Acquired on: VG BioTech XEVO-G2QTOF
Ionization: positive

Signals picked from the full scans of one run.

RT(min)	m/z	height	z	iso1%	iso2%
0.84	860.530	3.1e2	-	-	-
0.84	499.799	3.0e2	-	-	-
0.84	526.664	6.2e2	-	-	-
0.84	265.922	4.7e2	-	-	-
0.84	442.706	3.7e2	-	-	-
0.84	591.743	3.0e2	-	-	-
0.84	538.700	2.9e2	-	-	-
0.85	306.949	7.7e2	-	-	-
0.85	440.708	7.5e2	-	-	-
0.85	220.031	4.3e2	-	-	-
0.85	249.913	4.0e2	-	-	-
0.85	526.686	2.9e2	-	-	-
0.85	183.958	5.8e2	-	-	-
0.85	198.852	3.9e2	-	-	-
0.85	272.786	6.7e2	-	-	-
0.85	221.027	4.2e2	-	-	-
0.85	195.975	3.8e2	-	-	-
0.85	296.920	3.5e2	-	-	-
0.85	214.054	3.1e2	-	-	-
0.86	263.927	6.4e2	-	-	-
0.86	142.085	6.3e2	-	-	-
0.86	262.756	5.7e2	-	-	-
0.86	338.691	3.4e2	-	-	-
0.86	485.725	3.2e2	-	-	-
0.86	175.117	6.2e2	-	-	-
0.86	336.692	4.2e2	-	-	-
0.86	260.761	3.6e2	-	-	-
0.86	222.031	3.3e2	-	-	-
0.86	173.129	6.6e2	-	-	-
0.86	176.092	5.7e2	-	-	-
0.86	411.787	3.5e2	-	-	-
0.86	116.034	5.2e2	-	-	-
0.86	214.847	4.7e2	-	-	-
0.86	383.842	3.6e2	-	-	-
0.86	446.940	5.4e2	-	-	-
0.86	106.049	3.7e2	-	-	-
0.87	81.033	3.3e2	-	-	-
0.87	394.969	5.9e2	-	-	-
0.87	225.972	5.8e2	-	-	-
0.87	397.856	5.3e2	-	-	-
